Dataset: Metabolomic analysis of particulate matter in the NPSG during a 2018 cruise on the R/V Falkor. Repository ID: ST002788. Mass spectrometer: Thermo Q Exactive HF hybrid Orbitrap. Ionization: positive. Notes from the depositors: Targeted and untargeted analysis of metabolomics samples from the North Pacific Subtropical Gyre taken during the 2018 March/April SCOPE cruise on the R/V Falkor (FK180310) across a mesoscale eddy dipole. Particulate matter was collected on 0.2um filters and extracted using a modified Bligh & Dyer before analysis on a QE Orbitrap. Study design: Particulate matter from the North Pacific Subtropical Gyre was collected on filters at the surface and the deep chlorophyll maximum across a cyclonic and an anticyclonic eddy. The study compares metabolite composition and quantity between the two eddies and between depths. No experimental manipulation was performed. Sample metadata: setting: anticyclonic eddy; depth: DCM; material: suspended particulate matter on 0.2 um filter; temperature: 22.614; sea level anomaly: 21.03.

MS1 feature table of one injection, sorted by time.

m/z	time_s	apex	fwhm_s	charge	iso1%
277.184	43	7.5e4	90	-	-
339.920	43	6.3e4	11	-	-
386.254	44	7.2e4	45	-	-
377.237	45	8.9e4	96	-	-
322.223	46	2.7e5	80	-	-
406.280	46	1.9e5	87	-	-
374.217	46	1.3e5	130	-	-
310.222	46	1.2e5	64	-	-
432.296	46	1.1e5	65	-	-
424.291	46	9.7e4	82	-	-
460.290	46	9.1e4	97	-	-
384.978	46	8.3e4	68	-	-
446.312	46	8.1e4	44	-	-
431.385	46	7.9e4	35	-	-
295.195	46	7.8e4	58	-	-
367.252	46	7.7e4	78	-	-
490.302	46	7.3e4	61	-	-
382.208	46	5.8e4	14	-	-
121.065	46	5.1e4	7	-	-
393.268	47	9.2e4	77	-	-
349.242	47	9.1e4	95	-	-
142.123	47	6.3e4	8	-	-
113.071	47	5.5e4	13	-	-
278.196	48	1.8e5	120	-	-
411.278	48	6.1e4	23	-	-
464.323	48	5.9e4	16	-	-
216.160	49	6.5e4	7	-	-
294.155	49	5.7e4	14	-	-
113.096	50	5.6e4	9	-	-
122.071	50	5.3e4	12	-	-
432.260	51	1.3e5	104	-	-
393.232	51	7.8e4	56	-	-
464.249	51	5.5e4	5	-	-
349.206	53	6.3e4	33	-	-
286.202	53	6.0e4	6	-	-
404.228	54	1.5e5	89	-	-
408.223	54	1.4e5	116	-	-
302.196	55	2.3e5	258	-	-
398.994	55	1.7e5	69	-	-
231.116	55	7.1e4	30	-	-
430.244	55	6.7e4	17	-	-
318.155	55	5.7e4	15	-	-
128.071	55	5.0e4	6	-	-
336.238	56	2.7e5	89	-	-
374.254	56	2.0e5	84	-	-
363.221	56	1.4e5	93	-	-
351.221	56	1.3e5	82	-	-
241.059	56	1.2e5	136	-	-
418.280	56	1.2e5	78	-	-
394.208	56	8.4e4	45	-	-
147.102	56	5.2e4	8	-	-
274.201	57	2.9e5	115	-	-
106.066	57	5.3e4	11	-	-
244.191	57	5.0e4	15	-	-
420.224	58	8.1e4	72	-	-
400.992	58	8.1e4	76	-	-
431.384	58	7.4e4	44	-	-
293.179	58	6.7e4	13	-	-
504.317	58	6.6e4	7	-	-
247.167	58	6.6e4	38	-	-
268.155	58	6.0e4	53	-	-
520.312	58	5.9e4	6	-	-
240.123	58	5.8e4	15	-	-
402.285	58	5.2e4	5	-	-
142.123	59	5.9e4	7	-	-
250.165	59	5.0e4	6	-	-
406.208	61	5.4e4	5	-	-
166.144	61	5.0e4	10	-	-
288.181	62	2.7e5	409	-	-
150.091	62	1.2e5	467	-	-
332.170	62	9.3e4	367	-	-
386.254	62	6.3e4	14	-	-
284.149	62	6.1e4	26	-	-
357.191	62	5.9e4	5	-	-
83.050	62	5.7e4	9	-	-
113.071	62	5.4e4	16	-	-
228.131	63	5.2e4	8	-	-
165.071	65	5.4e4	4	-	-
159.117	65	4.4e4	4	-	-
331.176	66	5.0e4	6	-	-
359.966	66	4.9e4	9	-	-
149.133	67	5.1e4	7	-	-
93.041	68	6.3e4	26	-	-
309.210	68	6.1e4	20	-	-
520.312	68	4.9e4	5	-	-
407.248	69	5.6e4	9	-	-
137.060	72	4.8e4	12	-	-
122.071	72	4.7e4	9	-	-
302.160	73	1.3e5	429	-	-
284.149	73	5.8e4	16	-	-
152.082	73	5.5e4	41	-	-
172.116	73	5.4e4	8	-	-
292.139	73	5.4e4	5	-	-
142.123	73	4.8e4	13	-	-
360.274	74	5.1e4	11	-	-
207.102	76	5.6e4	14	-	-
295.194	76	5.4e4	17	-	-
299.185	76	5.1e4	14	-	-
259.118	76	5.0e4	28	-	-
316.176	77	1.3e5	392	-	-
294.952	77	7.5e4	55	-	-
340.197	77	5.9e4	33	-	-
263.169	77	5.6e4	16	-	-
139.086	77	4.9e4	6	-	-
158.165	78	6.1e4	9	-	-
240.123	78	5.9e4	17	-	-
317.160	78	5.0e4	7	-	-
439.274	78	5.0e4	18	-	-
101.071	78	4.8e4	5	-	-
394.208	80	5.2e4	19	-	-
214.107	80	4.9e4	7	-	-
140.107	81	6.5e4	7	-	-
522.328	81	5.9e4	7	-	-
379.216	81	4.8e4	7	-	-
492.317	81	4.6e4	8	-	-
362.181	82	6.0e4	24	-	-
179.143	82	5.9e4	19	-	-
344.243	83	6.3e4	25	-	-
256.154	83	5.7e4	4	-	-
407.247	83	5.5e4	12	-	-
490.302	83	5.2e4	18	-	-
273.170	83	4.5e4	9	-	-
228.131	84	5.0e4	26	-	-
184.105	85	6.3e4	7	-	-
318.155	87	5.5e4	38	-	-
412.255	87	5.4e4	15	-	-
234.170	87	5.2e4	5	-	-
139.086	90	5.3e4	9	-	-
393.232	91	6.3e4	7	-	-
357.191	91	6.1e4	29	-	-
64.017	91	5.6e4	36	-	-
158.165	91	4.8e4	8	-	-
112.051	91	4.8e4	9	-	-
122.071	91	4.7e4	12	-	-
202.108	92	5.9e4	5	-	-
157.170	92	5.5e4	6	-	-
423.279	92	4.5e4	9	-	-
328.212	93	4.9e4	6	-	-
105.045	93	4.6e4	8	-	-
406.340	95	7.2e4	9	-	-
247.167	95	6.2e4	17	-	-
231.123	95	5.9e4	36	-	-
185.154	95	5.8e4	36	-	-
386.254	95	5.3e4	9	-	-
284.149	95	5.3e4	5	-	-
271.190	95	4.9e4	16	-	-
231.116	97	4.8e4	7	-	-
93.041	98	5.9e4	29	-	-
255.159	99	2.2e5	37	-	-
272.186	99	1.4e5	115	-	-
300.217	100	1.9e5	8	-	-
163.075	100	8.8e4	426	-	-
192.138	100	2.3e5	7	-	-
98.985	100	2.0e5	6	-	-
211.109	100	9.4e4	5	-	-
273.254	100	8.8e4	16	-	-
214.180	100	7.6e4	6	-	-
253.180	100	6.9e4	74	-	-
222.149	100	5.6e4	27	-	-
405.334	100	5.5e4	7	-	-
221.154	100	5.3e4	6	-	-
379.216	100	5.1e4	6	-	-
217.107	101	1.7e5	23	-	-
421.329	101	6.7e4	9	-	-
173.081	101	6.1e4	8	-	-
295.191	101	5.0e4	15	-	-
227.092	101	5.0e4	8	-	-
149.060	102	1.3e5	8	-	-
211.097	102	1.1e5	51	-	-
163.133	102	9.3e4	5	-	-
200.165	102	7.9e4	9	-	-
183.138	102	7.5e4	65	-	-
272.169	102	7.1e4	5	-	-
243.159	102	6.8e4	23	-	-
360.275	102	6.2e4	10	-	-
147.080	102	5.7e4	11	-	-
159.117	102	5.6e4	6	-	-
160.097	102	5.4e4	9	-	-
229.199	102	4.8e4	7	-	-
281.174	103	5.9e4	15	-	-
239.164	105	8.1e4	70	-	-
141.054	105	4.9e4	9	-	-
476.306	106	1.5e5	6	-	-
327.180	106	7.3e4	54	-	-
506.298	106	6.9e4	15	-	-
240.123	106	6.6e4	13	-	-
94.547	106	6.1e4	16	-	-
118.123	106	5.9e4	11	-	-
286.201	107	5.8e4	14	-	-
394.208	107	4.8e4	7	-	-
207.138	108	7.0e4	68	-	-
153.102	108	5.6e4	48	-	-
217.191	109	1.5e5	11	-	-
173.117	109	7.6e4	49	-	-
151.148	109	6.7e4	46	-	-
349.206	109	5.5e4	11	-	-
265.143	109	5.0e4	6	-	-
480.281	109	4.9e4	11	-	-
99.092	110	1.9e5	7	-	-
169.122	110	1.2e5	46	-	-
193.144	110	1.2e5	6	-	-
198.185	110	7.8e4	10	-	-
127.112	110	6.5e4	36	-	-
243.207	110	5.6e4	17	-	-
314.196	110	5.5e4	20	-	-
158.118	110	1.6e5	29	-	-
275.149	110	5.6e4	36	-	-
327.201	111	1.7e5	6	-	-
110.105	111	6.0e4	19	-	-
142.123	111	5.9e4	31	-	-
143.070	111	5.1e4	7	-	-
207.102	112	7.1e4	49	-	-
329.158	112	5.7e4	20	-	-
247.167	112	4.9e4	5	-	-
167.143	113	6.9e4	53	-	-
149.133	113	6.8e4	54	-	-
159.117	113	6.7e4	17	-	-
96.089	113	5.8e4	21	-	-
362.181	113	5.7e4	14	-	-
228.131	113	5.4e4	26	-	-
126.092	114	4.8e4	7	-	-
385.110	115	1.2e5	6	-	-
140.079	115	4.5e4	5	-	-
149.096	116	1.3e5	434	-	-
357.191	116	6.1e4	24	-	-
273.170	116	5.6e4	26	-	-
200.165	116	4.8e4	5	-	-
212.165	117	2.2e5	8	-	-
230.175	117	2.0e5	6	-	-
184.170	117	1.9e5	431	-	-
185.117	117	1.7e5	401	-	-
284.207	117	8.5e4	5	-	-
358.259	117	7.9e4	25	-	-
143.107	117	7.0e4	24	-	-
83.050	117	6.7e4	148	-	-
192.159	117	6.6e4	4	-	-
82.538	117	6.0e4	6	-	-
223.097	117	5.7e4	27	-	-
214.108	117	5.5e4	5	-	-
140.107	117	5.5e4	8	-	-
147.931	118	1.9e5	5	-	-
149.931	118	1.7e5	5	-	-
213.149	118	1.4e5	99	-	-
228.160	118	1.1e5	65	-	-
106.905	118	8.5e4	4	-	-
93.041	118	5.9e4	23	-	-
137.108	118	5.7e4	12	-	-
281.138	118	5.4e4	14	-	-
354.099	118	4.7e4	6	-	-
139.086	119	5.1e4	19	-	-
117.091	120	1.2e5	182	-	-
259.118	120	6.4e4	18	-	-
122.071	120	5.1e4	6	-	-
246.170	121	2.5e5	407	-	-
160.133	121	2.0e5	5	-	-
226.144	121	1.8e5	8	-	-
117.103	121	1.3e5	6	-	-
192.102	121	7.5e4	408	-	-
191.107	121	7.1e4	110	-	-
275.149	121	6.8e4	48	-	-
340.197	121	6.2e4	8	-	-
338.181	121	6.1e4	12	-	-
283.115	121	5.5e4	7	-	-
480.317	121	5.3e4	17	-	-
334.259	121	5.2e4	5	-	-
212.149	122	2.7e5	4	-	-
198.149	122	2.5e5	5	-	-
214.144	122	9.2e4	132	-	-
225.123	122	8.6e4	118	-	-
199.133	122	8.6e4	420	-	-
169.050	122	8.1e4	27	-	-
184.097	122	6.0e4	29	-	-
118.123	122	5.6e4	44	-	-
234.170	122	5.3e4	7	-	-
165.091	123	2.5e5	449	-	-
210.160	123	1.7e5	6	-	-
181.086	123	1.7e5	440	-	-
216.160	123	1.5e5	5	-	-
187.144	123	1.2e5	7	-	-
227.092	123	7.2e4	6	-	-
119.086	124	1.8e5	291	-	-
227.175	124	1.1e5	5	-	-
245.139	124	1.0e5	46	-	-
210.113	124	9.7e4	391	-	-
196.097	124	8.7e4	400	-	-
226.108	124	8.4e4	124	-	-
143.070	124	7.8e4	18	-	-
184.133	124	6.6e4	4	-	-
141.054	124	6.5e4	36	-	-
198.113	124	6.4e4	20	-	-
173.081	124	6.0e4	9	-	-
466.265	124	5.1e4	9	-	-
492.281	124	4.6e4	20	-	-
185.081	125	2.2e5	11	-	-
212.128	125	1.8e5	105	-	-
264.144	125	1.7e5	9	-	-
247.167	125	1.2e5	8	-	-
202.108	125	8.6e4	234	-	-
232.118	125	7.9e4	12	-	-
178.086	125	7.6e4	13	-	-
183.113	125	6.4e4	33	-	-
142.086	125	6.1e4	26	-	-
171.065	126	1.5e5	18	-	-
121.065	127	9.2e4	433	-	-
172.116	128	6.6e4	30	-	-
214.107	128	5.9e4	26	-	-
172.097	129	9.2e4	63	-	-
354.099	129	8.0e4	47	-	-
164.107	129	6.3e4	41	-	-
87.056	129	5.8e4	39	-	-
394.208	129	5.1e4	11	-	-
168.123	130	1.9e5	21	-	-
225.207	130	8.5e4	166	-	-
106.066	130	7.4e4	57	-	-
90.056	131	4.9e4	18	-	-
143.067	131	4.4e4	9	-	-
320.243	132	4.9e4	19	-	-
315.301	133	5.5e4	19	-	-
444.969	133	5.1e4	9	-	-
147.092	133	5.0e4	15	-	-
188.092	133	4.8e4	11	-	-
289.165	133	4.6e4	9	-	-
183.028	133	6.8e4	16	-	-
240.123	133	5.6e4	25	-	-
331.176	133	4.9e4	4	-	-
460.291	133	4.8e4	7	-	-
181.031	134	1.8e5	34	-	-
156.102	134	1.6e5	45	-	-
116.119	134	9.6e4	79	-	-
140.107	134	5.3e4	14	-	-
160.097	135	6.6e4	142	-	-
334.259	135	6.1e4	31	-	-
279.890	135	5.5e4	7	-	-
432.296	135	4.8e4	9	-	-
147.081	136	7.3e4	42	-	-
220.118	136	5.4e4	15	-	-
284.149	138	8.0e4	59	-	-
231.116	139	6.0e4	107	-	-
93.041	139	5.9e4	19	-	-
96.089	139	5.5e4	11	-	-
200.128	141	1.8e5	58	-	-
138.055	141	6.6e4	36	-	-
119.069	141	4.9e4	9	-	-
421.264	141	4.4e4	11	-	-
135.097	142	1.0e5	18	-	-
89.072	143	8.5e4	422	-	-
126.092	143	5.4e4	16	-	-
372.238	143	4.7e4	8	-	-
359.243	144	7.8e4	18	-	-
452.249	144	4.8e4	8	-	-
169.050	145	6.0e4	7	-	-
394.208	145	5.0e4	14	-	-
71.050	145	4.4e4	9	-	-
140.082	146	7.5e4	209	-	-
314.185	147	9.9e4	23	-	-
151.092	147	7.5e4	21	-	-
192.096	147	6.1e4	13	-	-
143.070	147	5.8e4	14	-	-
362.182	147	5.4e4	14	-	-
128.082	147	4.8e4	6	-	-
243.159	148	4.6e4	5	-	-
147.984	148	4.6e4	11	-	-
268.155	148	4.5e4	8	-	-
260.222	149	6.7e4	97	-	-
283.283	149	5.1e4	12	-	-
480.281	149	4.7e4	14	-	-
163.098	149	4.3e4	13	-	-
123.055	151	2.9e5	21	-	-
197.122	151	6.0e4	19	-	-
313.996	151	5.0e4	12	-	-
101.071	151	4.8e4	7	-	-
480.318	151	4.4e4	15	-	-
187.144	152	4.9e4	20	-	-
122.071	153	7.2e4	29	-	-
173.117	153	4.9e4	10	-	-
167.093	154	6.8e4	22	-	-
400.992	154	4.8e4	11	-	-
139.086	155	5.6e4	23	-	-
285.030	155	5.6e4	24	-	-
140.107	155	5.2e4	25	-	-
157.170	155	4.6e4	7	-	-
262.201	156	5.9e4	68	-	-
136.087	156	5.4e4	18	-	-
64.017	156	5.3e4	14	-	-
168.096	157	1.9e5	20	-	-
97.040	157	1.5e5	21	-	-
460.291	157	4.9e4	10	-	-
96.045	158	6.8e4	30	-	-
136.076	158	5.8e4	55	-	-
222.149	158	5.6e4	21	-	-
338.181	158	4.8e4	6	-	-
452.249	158	4.7e4	10	-	-
152.107	158	1.2e5	469	-	-
154.123	158	9.2e4	431	-	-
291.200	158	7.2e4	26	-	-
492.281	158	5.4e4	14	-	-
302.233	158	5.1e4	8	-	-
244.118	158	4.9e4	12	-	-
137.133	158	4.7e4	18	-	-
406.207	158	4.6e4	13	-	-
